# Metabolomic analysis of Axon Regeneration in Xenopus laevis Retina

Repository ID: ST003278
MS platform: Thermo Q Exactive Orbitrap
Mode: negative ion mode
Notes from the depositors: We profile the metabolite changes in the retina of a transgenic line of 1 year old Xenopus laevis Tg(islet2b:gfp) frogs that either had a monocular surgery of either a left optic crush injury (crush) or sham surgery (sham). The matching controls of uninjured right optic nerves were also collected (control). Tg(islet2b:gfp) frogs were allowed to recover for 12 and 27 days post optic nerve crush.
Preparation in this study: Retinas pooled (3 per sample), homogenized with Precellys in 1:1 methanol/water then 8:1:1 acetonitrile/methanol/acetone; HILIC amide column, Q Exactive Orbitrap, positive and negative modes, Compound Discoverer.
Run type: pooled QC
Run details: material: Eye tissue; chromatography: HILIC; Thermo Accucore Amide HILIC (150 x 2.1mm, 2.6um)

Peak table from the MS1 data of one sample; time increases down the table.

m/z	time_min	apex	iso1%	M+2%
414.612	13.19	7.2e2	-	-
125.872	13.19	6.9e2	-	-
181.838	13.19	6.8e2	-	-
168.989	13.19	6.7e2	-	-
194.924	13.19	5.8e2	-	-
220.856	13.19	5.8e2	-	-
441.457	13.19	5.5e2	-	-
92.006	13.22	1.9e4	-	-
92.927	13.22	9.9e3	-	-
119.034	13.22	8.8e3	-	-
93.007	13.22	7.6e3	-	-
94.924	13.22	7.5e3	-	-
104.953	13.22	5.3e3	-	-
91.004	13.22	4.2e3	-	-
160.838	13.22	2.6e3	-	-
89.023	13.22	2.5e3	-	-
183.889	13.22	2.2e3	-	-
192.928	13.22	2.0e3	-	-
96.959	13.22	1.8e3	-	-
91.026	13.22	1.3e3	-	-
209.004	13.22	1.0e3	-	-
87.724	13.22	7.7e2	-	-
229.830	13.22	7.6e2	-	-
135.029	13.22	6.0e2	-	-
107.993	13.29	4.7e3	-	-
94.989	13.29	3.7e3	-	-
102.956	13.32	6.4e3	-	-
105.017	13.32	2.1e3	-	-
134.894	13.40	3.0e3	-	-
128.959	13.45	1.7e4	-	-
198.808	13.45	1.6e4	-	-
127.000	13.45	1.2e4	-	-
159.844	13.45	1.0e4	-	-
129.975	13.45	6.7e3	-	-
190.894	13.45	5.7e3	-	-
316.948	13.45	5.1e3	-	-
194.988	13.45	5.1e3	-	-
136.891	13.45	4.3e3	-	-
138.859	13.45	4.2e3	-	-
258.819	13.45	4.2e3	-	-
